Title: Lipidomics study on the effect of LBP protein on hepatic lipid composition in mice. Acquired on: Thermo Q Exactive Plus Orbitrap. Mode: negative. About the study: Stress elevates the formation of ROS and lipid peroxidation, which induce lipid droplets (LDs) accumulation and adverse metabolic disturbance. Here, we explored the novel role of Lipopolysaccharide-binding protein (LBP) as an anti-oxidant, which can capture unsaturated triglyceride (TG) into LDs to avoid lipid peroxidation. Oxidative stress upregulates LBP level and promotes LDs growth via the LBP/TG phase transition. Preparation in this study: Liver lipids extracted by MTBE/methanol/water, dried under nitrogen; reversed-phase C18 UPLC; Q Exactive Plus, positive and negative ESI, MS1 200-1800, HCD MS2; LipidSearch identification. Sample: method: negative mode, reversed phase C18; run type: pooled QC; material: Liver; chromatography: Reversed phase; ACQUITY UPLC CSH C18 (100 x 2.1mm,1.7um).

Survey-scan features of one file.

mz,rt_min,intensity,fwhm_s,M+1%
914.6817,13.69,6.9e5,8,62
654.6004,13.69,2.6e5,5,48
826.6283,13.69,2.3e5,8,50
982.6691,13.69,1.6e5,5,62
784.6172,13.69,1.3e5,7,-
452.8457,13.69,8.7e4,7,-
430.9252,13.71,7.9e4,8,-
791.5324,13.73,6.2e5,8,65
857.6877,13.73,6.1e5,7,-
223.0264,13.73,3.4e5,7,-
1396.3381,13.73,2.7e5,5,116
781.5042,13.73,2.3e5,7,53
705.5922,13.75,8.3e5,5,52
378.9159,13.75,6.9e5,92,-
1340.2337,13.75,5.6e5,5,95
731.6254,13.75,5.3e5,7,58
806.5915,13.75,4.4e5,7,49
736.6405,13.75,4.3e5,8,59
726.5357,13.75,4.2e5,7,-
1330.2033,13.75,4.0e5,5,118
744.5782,13.75,3.8e5,5,-
912.7645,13.75,3.8e5,7,-
728.5334,13.75,3.6e5,8,65
734.6248,13.75,2.4e5,8,61
771.6355,13.75,2.2e5,5,-
859.5181,13.75,2.2e5,5,-
786.6243,13.75,2.0e5,5,-
471.3296,13.75,1.8e5,591,-
722.6278,13.75,1.8e5,9,-
468.8936,13.75,1.6e5,27,-
524.8456,13.75,1.3e5,26,-
927.5077,13.75,1.3e5,5,-
718.8519,13.75,1.1e5,21,-
656.8828,13.77,3.2e5,11,-
582.8777,13.77,2.4e5,26,-
598.8506,13.77,2.2e5,26,-
720.6104,13.77,1.7e5,13,-
456.8584,13.77,1.6e5,17,-
247.8079,13.77,1.3e5,19,-
724.8693,13.77,1.3e5,21,-
241.1065,13.77,1.1e5,7,-
718.6100,13.77,1.0e5,5,-
243.1219,13.77,9.5e4,24,-
508.8727,13.77,9.3e4,26,-
376.9011,13.77,9.2e4,23,-
214.9514,13.77,7.6e4,30,-
688.5990,13.80,6.2e5,5,37
850.6263,13.80,5.5e5,5,-
780.5331,13.80,4.6e5,9,33
301.5435,13.80,3.2e5,15,-
650.8654,13.80,2.0e5,12,-
572.8493,13.80,1.2e5,19,-
207.0645,13.80,1.1e5,15,-
458.8772,13.80,1.1e5,15,-
498.9127,13.80,1.0e5,11,-
556.8776,13.80,1.0e5,24,-
588.8944,13.82,4.2e5,26,-
390.8895,13.82,1.5e5,15,-
320.8842,13.82,1.4e5,82,-
288.9344,13.82,1.2e5,19,-
314.9303,13.82,1.0e5,15,-
213.0134,13.82,1.0e5,20,-
604.8694,13.82,1.0e5,23,-
267.1948,13.82,1.0e5,28,-
404.8794,13.82,8.4e4,100,-
679.5767,13.84,8.7e5,7,41
1288.2018,13.84,7.7e5,5,-
765.5176,13.84,7.4e5,7,59
1278.1740,13.84,5.7e5,5,101
310.9289,13.84,5.1e5,97,-
702.5195,13.84,4.9e5,7,68
886.7484,13.84,4.1e5,7,-
700.5209,13.84,4.1e5,7,-
708.6110,13.84,3.0e5,7,-
718.5620,13.84,2.6e5,5,-
530.8626,13.84,2.5e5,26,-
833.5038,13.84,2.5e5,5,-
322.9021,13.84,2.3e5,13,-
400.9066,13.84,1.8e5,17,-
719.6332,13.84,1.7e5,5,-
203.0584,13.84,1.6e5,90,-
914.7754,13.84,1.4e5,9,-
941.6924,13.86,5.3e5,8,64
705.6108,13.86,4.5e5,5,-
780.5764,13.86,4.3e5,7,53
610.5579,13.86,3.0e5,5,-
711.6297,13.86,3.0e5,5,-
1009.6762,13.86,2.7e5,7,-
826.5561,13.86,2.5e5,7,-
755.4876,13.86,2.1e5,7,59
1077.6635,13.86,1.7e5,5,-
624.8671,13.86,1.4e5,15,-
992.6580,13.89,9.7e5,7,55
696.6114,13.89,4.2e5,7,48
810.6756,13.89,2.3e5,7,-
1060.6445,13.89,2.1e5,7,-
214.1710,13.89,1.9e5,5,-
1028.7621,13.89,1.8e5,7,68
666.8372,13.89,1.2e5,24,-
453.9232,13.89,8.9e4,20,-
929.6888,13.91,4.4e5,7,53
914.6414,13.91,2.9e5,5,60
997.6768,13.91,1.7e5,7,69
728.6371,13.93,3.4e5,7,45
578.8664,13.93,1.2e5,27,-
592.8335,13.93,8.4e4,23,-
317.9492,13.93,8.3e4,74,-
686.5900,13.95,2.5e5,8,-
726.5365,13.95,1.5e5,4,-
368.8872,13.95,1.4e5,26,-
1032.7521,13.95,1.4e5,5,65
728.5344,13.95,1.3e5,5,-
647.6138,13.95,1.1e5,7,-
736.6413,13.95,1.0e5,5,-
762.6108,13.95,7.9e4,5,-
660.5493,13.98,8.8e5,7,44
687.5665,13.98,3.0e5,5,53
510.8784,13.98,1.8e5,26,-
791.5331,13.98,1.8e5,7,52
781.5039,13.98,1.2e5,5,-
333.9359,13.98,7.7e4,7,-
276.7973,14.00,2.0e5,8,-
826.6279,14.00,1.6e5,5,59
262.8782,14.00,8.9e4,7,-
394.8880,14.02,8.1e5,92,9
941.6897,14.02,5.7e5,7,65
326.9011,14.02,3.8e5,102,-
1009.6771,14.02,2.1e5,7,-
304.9124,14.02,1.3e5,86,-
905.7299,14.02,9.7e4,7,40
236.1037,14.02,9.6e4,22,-
863.6728,14.05,2.3e5,7,60
226.9642,14.05,1.9e5,46,-
258.9141,14.05,1.9e5,104,-
230.9540,14.05,1.3e5,19,-
714.6045,14.05,1.0e5,11,-
762.5027,14.05,1.0e5,12,-
229.8724,14.05,7.8e4,22,-
367.9041,14.07,3.2e5,83,18
377.2704,14.07,2.2e5,8,-
362.9386,14.07,2.1e5,92,19
239.9012,14.07,2.0e5,22,-
294.9513,14.07,1.6e5,76,-
214.9983,14.07,1.3e5,34,-
691.5338,14.07,1.3e5,10,-
371.8985,14.07,1.1e5,82,-
336.9394,14.07,1.0e5,12,-
306.9354,14.07,9.6e4,19,-
404.9268,14.07,9.5e4,26,-
848.6706,14.07,9.5e4,6,-
316.7368,14.09,9.8e5,31,-
242.9417,14.09,5.1e5,92,-
255.2312,14.09,3.1e5,15,-
706.6318,14.09,2.9e5,7,-
402.8823,14.09,1.4e5,75,-
960.7381,14.09,1.3e5,6,56
986.7546,14.09,9.7e4,8,61
361.1611,14.09,9.4e4,11,-
586.6858,14.12,7.8e4,22,-
711.6222,14.14,6.8e5,6,-
435.8913,14.14,1.9e5,101,-
762.6186,14.14,1.8e5,6,-
384.8597,14.14,1.6e5,71,-
1009.7441,14.14,1.2e5,11,73
440.8858,14.14,9.7e4,52,-
530.8625,14.16,2.3e5,59,-
1028.7653,14.16,1.1e5,5,86
452.9200,14.18,8.9e5,88,-
748.6032,14.18,2.2e5,7,-
918.7223,14.18,1.0e5,6,-
430.9255,14.18,9.6e4,59,-
512.8754,14.18,9.6e4,60,-
893.5264,14.18,9.5e4,5,64
592.8335,14.18,7.8e4,37,-
446.9031,14.21,4.8e5,86,-
736.6036,14.21,3.1e5,5,34
276.7974,14.21,3.1e5,14,-
510.8783,14.21,2.2e5,60,-
811.6190,14.21,1.4e5,5,-
332.9197,14.21,1.0e5,83,-
622.6104,14.21,9.2e4,5,-
316.8725,14.21,8.2e4,51,-
794.6174,14.23,5.1e5,8,59
738.6579,14.23,1.6e5,8,57
385.9366,14.23,8.0e4,41,-
696.6035,14.27,7.9e5,7,-
223.0265,14.27,3.2e5,7,-
723.6224,14.27,2.9e5,7,-
1470.3594,14.27,1.8e5,5,123
238.9299,14.27,1.8e5,72,-
239.0580,14.27,1.6e5,8,-
1469.3574,14.27,1.2e5,5,-
313.0766,14.27,1.1e5,7,-
729.6329,14.30,5.5e5,7,46
780.6303,14.30,3.0e5,7,52
306.9171,14.30,3.0e5,71,-
582.8777,14.30,2.5e5,57,-
666.6367,14.30,1.3e5,6,-
588.8946,14.32,4.5e5,56,11
504.8619,14.32,1.4e5,57,-
388.8714,14.32,1.2e5,48,-
604.8690,14.32,1.2e5,53,-
634.6107,14.34,7.3e5,7,53
520.9068,14.34,6.5e5,57,11
693.5922,14.34,5.8e5,7,45
716.5344,14.34,3.5e5,7,46
724.6427,14.34,2.5e5,7,41
719.6268,14.34,2.4e5,7,56
769.5043,14.34,2.1e5,7,56
900.7647,14.34,2.0e5,7,56
681.6876,14.34,1.9e5,7,-
1306.2034,14.34,1.9e5,4,-
650.8648,14.34,1.6e5,56,-
666.8377,14.34,1.4e5,48,-
718.8514,14.34,1.2e5,48,-
847.5196,14.34,1.1e5,5,-
734.8252,14.34,9.4e4,29,-
333.9360,14.34,8.3e4,57,-
384.9329,14.37,9.1e5,98,-
870.6981,14.37,4.3e5,7,77
779.5327,14.37,4.3e5,7,58
462.8754,14.37,3.5e5,59,-
890.6804,14.37,3.4e5,7,36
714.5367,14.37,2.9e5,8,64
598.8503,14.37,2.2e5,48,-
794.5920,14.37,2.0e5,7,60
503.8786,14.37,1.2e5,70,-
301.5387,14.37,1.1e5,8,-
834.5234,14.37,1.0e5,47,-
401.1203,14.37,9.1e4,23,-
507.8727,14.37,8.7e4,70,-
710.6266,14.39,5.0e5,8,61
572.8495,14.39,1.3e5,46,-
786.6346,14.39,1.2e5,7,57
668.6166,14.41,5.0e5,7,-
792.5335,14.41,4.2e5,7,40
700.5963,14.41,2.3e5,7,50
916.6969,14.41,2.2e5,8,64
1055.7731,14.41,1.2e5,8,-
1046.7669,14.41,1.0e5,7,-
727.6161,14.41,8.4e4,5,-
854.5861,14.43,8.3e4,7,-
788.5395,14.45,2.8e5,8,-
1004.7651,14.45,2.2e5,5,58
966.7123,14.45,1.2e5,5,46
713.5717,14.48,8.5e4,5,-
229.8725,14.48,7.9e4,22,-
276.7974,14.50,3.5e5,23,-
262.8781,14.50,1.8e5,22,-
887.7188,14.52,4.7e5,8,55
1030.7807,14.52,1.2e5,10,65
955.7059,14.52,1.1e5,8,67
900.7100,14.57,1.0e5,6,-
444.8882,14.59,1.0e5,60,-
1012.7707,14.59,1.0e5,7,81
578.8661,14.62,1.6e5,57,-
724.6237,14.62,1.4e5,6,-
646.8535,14.62,1.0e5,55,-
678.6374,14.64,4.7e5,6,49
760.5446,14.64,2.8e5,7,54
668.6089,14.64,2.3e5,7,54
588.6883,14.64,1.6e5,19,-
588.8213,14.66,8.4e4,38,-
672.6038,14.69,1.0e6,5,42
699.6209,14.69,3.4e5,5,56
698.6094,14.69,2.0e5,5,-
780.5158,14.69,1.4e5,5,-
750.6187,14.69,9.9e4,5,-
720.6480,14.71,8.4e5,7,51
802.5548,14.71,7.7e5,5,48
652.6218,14.71,5.1e5,7,51
710.6193,14.71,4.3e5,5,-
734.5283,14.71,4.2e5,5,45
828.6447,14.71,3.9e5,8,51
380.7117,14.71,2.8e5,22,-
642.5928,14.71,2.7e5,7,-
215.0178,14.71,1.4e5,51,-
737.6393,14.71,1.4e5,7,-
896.6330,14.71,1.0e5,5,-
726.6571,14.75,3.9e5,7,46
223.0265,14.75,2.4e5,7,-
808.5657,14.75,1.7e5,7,48
716.6286,14.75,1.7e5,4,-
656.8817,14.78,2.1e5,48,-
308.9140,14.78,1.1e5,60,-
810.5250,14.78,8.4e4,77,-
793.5488,14.80,7.0e5,7,46
730.5518,14.80,4.8e5,7,44
514.8900,14.80,4.0e5,62,-
728.5514,14.80,3.8e5,9,43
733.6407,14.80,3.7e5,7,67
254.9150,14.80,3.0e5,8,-
861.5353,14.80,2.8e5,8,-
914.7801,14.80,2.6e5,7,86
788.6390,14.80,1.8e5,5,-
884.7153,14.80,1.6e5,5,-
736.6413,14.80,1.5e5,5,-
724.8684,14.80,1.4e5,49,-
527.3560,14.80,1.1e5,7,-
211.1322,14.80,1.0e5,349,-
243.1220,14.80,1.0e5,11,-
257.1378,14.80,9.0e4,22,-
239.0905,14.80,7.8e4,334,-
707.6083,14.82,8.5e5,7,48
1334.2375,14.82,3.7e5,7,96
738.6566,14.82,3.6e5,7,56
783.5212,14.82,3.4e5,9,50
1345.2656,14.82,3.1e5,5,-
808.6076,14.82,2.9e5,7,73
746.5946,14.82,1.9e5,7,-
536.8808,14.82,1.7e5,56,-
301.5444,14.82,1.3e5,12,-
498.8471,14.82,1.1e5,12,-
469.9106,14.82,9.7e4,46,-
241.1791,14.82,9.4e4,18,-
213.1479,14.82,9.3e4,19,-
568.8368,14.82,9.0e4,33,-
264.0284,14.82,8.7e4,36,-
300.9001,14.82,8.5e4,85,-
257.1013,14.82,8.2e4,20,-
248.0547,14.82,8.2e4,9,-
714.8395,14.82,8.1e4,46,-
470.8695,14.82,8.0e4,11,-
660.8209,14.82,7.9e4,48,-
249.1478,14.82,7.6e4,20,-
442.8913,14.84,2.6e5,60,-
299.9170,14.84,2.3e5,107,-
773.4910,14.84,1.2e5,7,-
452.8456,14.84,1.0e5,57,-
571.8663,14.84,8.7e4,51,-
1394.9089,14.84,8.7e4,8,-
566.8331,14.84,8.6e4,16,-
537.8976,14.84,8.1e4,15,-
988.7683,14.87,1.5e5,4,-
374.9041,14.89,2.6e5,62,-
436.8751,14.89,1.4e5,88,-
698.6090,14.91,8.4e5,5,44
262.8780,14.91,4.8e5,8,-
380.7116,14.91,4.2e5,12,-
211.8809,14.91,4.2e5,14,-
720.6481,14.91,1.0e5,5,-
1441.9074,14.93,7.7e4,12,77
1419.9261,14.96,2.2e5,14,83
439.8856,14.96,1.1e5,84,-
862.6047,14.96,8.8e4,7,63
333.1332,15.00,2.2e5,105,14
1467.9220,15.02,3.8e5,14,95
1491.9233,15.02,1.1e5,8,97
725.6375,15.05,5.8e5,7,-
1535.9102,15.05,1.4e5,15,85
776.6340,15.05,1.2e5,4,-
713.6373,15.09,4.7e5,7,52
762.5028,15.09,1.0e5,8,38
826.5564,15.09,9.7e4,23,64
764.6343,15.09,9.1e4,6,-
1517.9376,15.12,7.4e5,8,96
1585.9257,15.12,2.4e5,8,104
1653.9148,15.12,9.4e4,7,121
850.5563,15.12,8.1e4,25,-
740.6733,15.14,2.7e5,7,44
223.0265,15.14,2.5e5,6,-
822.5803,15.14,1.9e5,10,46
1620.3933,15.14,1.3e5,6,-
239.0579,15.14,1.1e5,7,-
313.0764,15.14,1.1e5,6,-
974.6424,15.16,7.7e5,5,68
882.7066,15.16,7.3e5,5,58
909.7256,15.16,3.2e5,5,50
730.6450,15.16,1.1e5,5,-
918.7116,15.16,1.1e5,5,65
229.8724,15.19,1.2e5,28,-
219.8434,15.19,1.1e5,27,-
1433.9428,15.19,9.1e4,8,108
725.6378,15.21,5.0e5,7,51
1369.9089,15.21,1.6e5,8,74
204.9387,15.21,1.0e5,77,-
221.8405,15.21,8.1e4,27,-
239.9477,15.21,8.1e4,27,-
1521.9689,15.23,2.0e5,8,85
1417.9076,15.25,3.0e5,7,84
352.7051,15.28,7.2e5,6,-
354.7022,15.28,6.5e5,6,-
1493.9381,15.28,6.0e5,7,86
262.7670,15.28,5.9e5,6,-
444.6403,15.28,5.5e5,7,-
260.7700,15.28,5.0e5,6,-
264.7647,15.28,3.8e5,6,-
356.7002,15.28,3.7e5,6,-
588.6876,15.28,2.2e5,10,-
1561.9259,15.28,1.7e5,7,84
448.6358,15.28,1.7e5,7,-
252.7759,15.28,1.6e5,6,-
266.7625,15.28,1.3e5,6,-
254.7729,15.28,1.2e5,6,-
377.0833,15.28,1.1e5,23,-
1500.9797,15.28,8.4e4,7,-
358.6980,15.28,7.6e4,6,-
1511.9101,15.30,5.4e5,7,83
446.6372,15.30,2.7e5,11,-
1579.8986,15.30,1.4e5,6,92
